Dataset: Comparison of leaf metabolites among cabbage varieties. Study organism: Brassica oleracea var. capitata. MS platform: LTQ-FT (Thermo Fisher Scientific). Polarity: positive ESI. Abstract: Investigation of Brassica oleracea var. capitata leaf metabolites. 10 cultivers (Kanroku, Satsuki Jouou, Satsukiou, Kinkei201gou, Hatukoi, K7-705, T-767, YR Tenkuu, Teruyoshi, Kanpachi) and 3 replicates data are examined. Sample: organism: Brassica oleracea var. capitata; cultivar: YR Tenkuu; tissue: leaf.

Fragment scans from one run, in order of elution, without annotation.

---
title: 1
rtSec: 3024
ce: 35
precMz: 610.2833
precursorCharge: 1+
data:
  448.2344: 100
  397.2098: 88
  449.2347: 34
  398.1885: 30
  577.2996: 22
  195.0856: 14
  436.1833: 13
  578.3324: 12
  368.1391: 10
  365.2242: 10
  236.1862: 6
  366.2297: 5
  437.2723: 4
  369.1819: 3
  192.1084: 2
  592.2104: 2
  434.2557: 2
  196.1983: 2
  413.3226: 2
  224.2218: 2
  337.1782: 2
  593.2698: 2

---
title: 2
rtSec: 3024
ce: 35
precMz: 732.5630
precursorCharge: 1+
data:
  570.3433: 100
  552.4333: 8
  714.5146: 3
  534.3774: 1

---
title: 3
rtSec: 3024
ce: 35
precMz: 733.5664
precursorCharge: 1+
data:
  571.4094: 100
  570.5316: 23
  553.4752: 9
  552.3745: 5
  572.0720: 2
  715.5429: 2
  577.3004: 1
  702.8029: 1
  534.4219: 1
  344.3359: 1

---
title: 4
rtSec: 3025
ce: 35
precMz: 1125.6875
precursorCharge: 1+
data:
  1066.6001: 100
  1067.6394: 71
  1106.6399: 23
  1107.6492: 18
  995.6384: 7
  996.6434: 4
  1038.6323: 3
  1096.6379: 3
  1097.6511: 3
  1039.7251: 2
  864.4941: 2
  1063.7662: 2
  865.4692: 1
  899.6365: 1
  994.6826: 1

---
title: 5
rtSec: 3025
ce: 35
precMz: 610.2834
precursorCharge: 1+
data:
  448.2162: 100
  397.2140: 90
  398.3246: 27
  449.3310: 24
  577.3079: 23
  195.0862: 14
  436.2073: 12
  365.2244: 12
  368.1791: 11
  578.3751: 9
  236.2398: 7
  366.2830: 4
  592.2850: 4
  437.2870: 3
  348.1690: 3
  369.1888: 3
  413.2714: 2
  336.2105: 2
  434.2451: 2
  192.2437: 2
  435.4006: 2
  224.1883: 2

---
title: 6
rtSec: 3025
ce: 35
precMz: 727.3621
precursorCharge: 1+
data:
  614.5734: 100
  345.0455: 84
  418.3824: 84
  709.7776: 73
  529.5429: 62
  699.4431: 47
  432.2418: 47
  400.3524: 46
  687.2085: 42
  515.5858: 39
  681.8477: 39
  708.3898: 39
  443.3492: 38
  561.3907: 37
  551.4102: 37
  401.2099: 36
  628.4424: 34
  677.1374: 33
  594.6027: 30
  404.0535: 29
  622.4872: 29
  485.3441: 27

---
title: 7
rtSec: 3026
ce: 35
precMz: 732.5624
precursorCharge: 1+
data:
  570.3398: 100
  552.5066: 9
  714.3193: 2

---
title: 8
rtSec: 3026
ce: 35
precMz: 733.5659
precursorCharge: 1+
data:
  571.3486: 100
  570.2531: 14
  553.5460: 8
  552.6483: 3
  535.3505: 2
  549.1765: 2
  621.8789: 2
  612.0992: 1
  603.2653: 1
  521.5192: 1

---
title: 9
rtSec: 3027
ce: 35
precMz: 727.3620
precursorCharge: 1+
data:
  709.5018: 100
  681.5200: 79
  615.1149: 49
  421.1448: 41
  305.3708: 41
  442.1753: 30
  379.3973: 30
  658.2113: 26
  408.3882: 25
  371.7453: 25
  572.7178: 22
  646.4721: 22
  590.8333: 22
  683.6321: 22
  443.3801: 20
  578.5703: 17
  511.3510: 17
  642.1484: 16
  579.5093: 16
  286.2921: 15
  597.6971: 12
  314.3109: 12

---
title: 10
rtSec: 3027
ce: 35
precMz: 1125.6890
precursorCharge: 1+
data:
  1067.6655: 100
  1066.7710: 99
  1107.6658: 31
  1106.6832: 23
  1066.0719: 19
  996.6306: 8
  995.6235: 7
  1039.6533: 4
  1097.6355: 4
  1038.6338: 3
  1096.6211: 3
  864.4766: 2
  865.4838: 2
  1063.7438: 2
  899.5134: 2
  994.6937: 2
  949.6104: 2
  1068.5610: 1
  900.6886: 1
  950.6442: 1

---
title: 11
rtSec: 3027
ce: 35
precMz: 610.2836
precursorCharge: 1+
data:
  448.2023: 100
  397.2413: 95
  398.2312: 49
  449.2051: 40
  577.3093: 22
  578.3051: 18
  195.0968: 17
  436.1603: 13
  368.1514: 13
  365.2503: 10
  366.1923: 8
  236.2028: 7
  437.0721: 6
  369.1885: 5
  224.2292: 4
  196.2048: 3
  174.0849: 3
  237.2863: 3
  380.3207: 3
  435.4760: 3
  348.3010: 3
  592.2577: 3

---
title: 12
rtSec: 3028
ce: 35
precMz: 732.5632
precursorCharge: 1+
data:
  570.3754: 100
  552.5082: 10
  714.2020: 2

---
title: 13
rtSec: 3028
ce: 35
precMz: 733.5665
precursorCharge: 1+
data:
  571.3956: 100
  570.4115: 23
  553.4250: 7
  715.5249: 6
  552.4384: 2

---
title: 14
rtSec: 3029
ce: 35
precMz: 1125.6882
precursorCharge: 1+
data:
  1066.6100: 100
  1067.6390: 80
  1107.6287: 23
  1106.6101: 22
  995.6316: 8
  996.7341: 5
  1038.6506: 4
  1096.6357: 3
  1039.6707: 3
  1097.6753: 3
  864.4844: 2
  899.8348: 1
  1063.7531: 1
  865.5564: 1
  950.5944: 1
  1068.6898: 1
  949.6907: 1

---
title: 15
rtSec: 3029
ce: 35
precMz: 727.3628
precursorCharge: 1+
data:
  615.4659: 100
  607.5925: 69
  518.6752: 67
  681.6387: 65
  268.2549: 41
  708.4510: 40
  613.2656: 40
  524.7537: 37
  682.6799: 29
  459.4911: 26
  614.4050: 25
  712.7416: 25
  700.5073: 22
  671.2419: 17
  445.2665: 16
  551.4324: 13
  711.0709: 13
  455.4171: 13
  608.9022: 10
  601.1287: 10
  612.5462: 6

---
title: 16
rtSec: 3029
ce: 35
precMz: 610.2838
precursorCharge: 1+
data:
  448.1823: 100
  397.2267: 94
  398.2593: 29
  449.2390: 27
  577.2649: 22
  436.0764: 16
  195.0815: 15
  365.1775: 12
  368.1697: 12
  578.3627: 10
  236.2264: 7
  366.2236: 6
  592.2545: 4
  437.2332: 3
  224.2110: 3
  413.2767: 2
  434.1799: 2
  369.3419: 2
  591.2353: 2
  348.2864: 2
  196.1454: 2
  404.2791: 2

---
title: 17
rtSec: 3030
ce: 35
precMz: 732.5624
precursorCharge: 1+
data:
  570.4453: 100
  552.5681: 9
  714.3276: 2
  551.9655: 1

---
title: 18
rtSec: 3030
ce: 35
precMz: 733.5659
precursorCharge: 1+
data:
  571.4769: 100
  570.4072: 20
  553.4510: 5
  715.1779: 3
  552.3973: 2
  535.2688: 2
  697.3817: 1
  652.2789: 1
  635.5122: 1
  490.1699: 1

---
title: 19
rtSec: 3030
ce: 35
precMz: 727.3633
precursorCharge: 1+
data:
  709.6700: 100
  579.3077: 52
  551.1066: 43
  409.0561: 38
  681.2524: 37
  708.3684: 31
  613.3148: 30
  626.4997: 28
  677.3918: 27
  472.2516: 26
  323.2903: 22
  682.0456: 21
  287.3521: 19
  690.6597: 18
  632.7262: 18
  597.4993: 15
  615.5140: 13
  663.1242: 13
  658.6599: 11
  638.5389: 11
  410.3152: 10
  612.1483: 9

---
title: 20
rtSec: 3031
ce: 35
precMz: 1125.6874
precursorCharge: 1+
data:
  1066.6919: 100
  1067.6538: 85
  1106.6409: 30
  1066.0847: 26
  1107.6504: 23
  995.7285: 6
  996.6453: 5
  1097.7434: 5
  1096.6423: 4
  1039.7820: 3
  1038.8059: 3
  995.0432: 3
  864.4813: 3
  1062.6396: 2
  899.5085: 2
  865.5565: 2
  900.5994: 2
  1068.6981: 1
  949.6161: 1
  1063.8569: 1
  882.6498: 1
  912.4877: 1

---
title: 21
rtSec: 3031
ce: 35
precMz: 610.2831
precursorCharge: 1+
data:
  448.2151: 100
  397.2379: 88
  398.2331: 38
  449.2168: 35
  577.2670: 22
  195.1123: 13
  436.2445: 13
  365.2191: 12
  368.2457: 10
  578.3696: 10
  236.2479: 7
  366.2571: 6
  437.1975: 4
  224.2699: 3
  434.2229: 3
  196.0576: 3
  592.2391: 3
  591.4943: 2
  593.2205: 2
  369.3104: 2
  404.2490: 2
  348.0584: 2

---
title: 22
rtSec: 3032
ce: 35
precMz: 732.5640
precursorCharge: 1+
data:
  570.3557: 100
  552.4157: 8
  714.3582: 2
  534.4478: 1

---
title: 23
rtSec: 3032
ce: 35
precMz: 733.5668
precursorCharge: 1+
data:
  571.4156: 100
  570.5247: 35
  553.4684: 11
  715.6486: 4
  535.5335: 3
  552.8129: 3
  621.3947: 2
  612.2038: 2
  590.8604: 1

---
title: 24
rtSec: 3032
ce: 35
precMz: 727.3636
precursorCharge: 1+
data:
  614.4061: 100
  681.4639: 90
  709.0955: 87
  683.2678: 80
  459.4067: 49
  445.1211: 36
  615.4709: 35
  613.6445: 35
  648.0878: 35
  524.2510: 34
  319.9669: 26
  419.3016: 26
  499.2927: 25
  538.7761: 24
  641.5673: 21
  668.8442: 19
  644.4087: 19
  429.2390: 18
  656.7268: 14
  555.8049: 14
  665.0225: 12
  209.2521: 11

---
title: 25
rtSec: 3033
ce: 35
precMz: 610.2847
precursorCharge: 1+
data:
  448.1878: 100
  397.2549: 95
  449.2347: 32
  398.2708: 28
  577.2371: 22
  195.2167: 17
  436.2199: 13
  365.3014: 12
  368.2005: 12
  578.3054: 9
  236.2255: 8
  366.1821: 4
  437.1799: 3
  369.2323: 3
  224.2397: 3
  592.2089: 3
  591.2667: 3
  413.2968: 2
  174.1484: 2
  196.1726: 2
  434.2109: 2
  435.5286: 2

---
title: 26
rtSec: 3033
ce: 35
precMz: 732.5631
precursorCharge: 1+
data:
  570.3520: 100
  552.4378: 7
  714.3148: 2

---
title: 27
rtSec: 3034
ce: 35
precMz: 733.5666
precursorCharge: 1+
data:
  571.4944: 100
  570.5303: 32
  553.5383: 9
  715.3623: 4
  552.4916: 2
  535.3591: 1

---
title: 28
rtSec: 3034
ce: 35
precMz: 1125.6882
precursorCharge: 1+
data:
  1067.6162: 100
  1066.5585: 81
  1107.6575: 26
  1106.6179: 17
  996.5430: 7
  995.5754: 4
  1097.6428: 4
  1039.6279: 3
  1096.5889: 3
  1038.6356: 3
  864.8345: 2
  1063.6718: 2
  899.6111: 2
  865.5702: 2
  994.7034: 1
  900.6415: 1
  1062.6115: 1

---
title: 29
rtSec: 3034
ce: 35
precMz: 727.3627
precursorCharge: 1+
data:
  709.5119: 100
  355.1973: 53
  546.8057: 42
  711.9800: 32
  646.1409: 24
  488.3190: 22
  353.0537: 22
  680.5571: 22
  431.1883: 20
  505.3057: 19
  660.9584: 18
  499.4443: 18
  485.3585: 17
  615.3829: 17
  358.3173: 16
  681.4734: 14
  695.4910: 13
  658.3426: 12
  445.2261: 12
  625.6785: 12
  613.4976: 12
  503.1481: 11

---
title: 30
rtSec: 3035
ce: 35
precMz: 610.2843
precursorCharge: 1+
data:
  448.2079: 100
  397.2328: 98
  398.2584: 28
  449.2165: 27
  577.2875: 23
  195.0758: 15
  436.1429: 14
  365.3153: 13
  368.1811: 12
  578.3606: 10
  236.2683: 7
  437.1861: 5
  366.2505: 4
  592.2735: 4
  434.2316: 3
  369.2445: 2
  174.1461: 2
  348.2711: 2
  337.2834: 2
  224.1919: 2
  591.2953: 2
  380.3448: 2
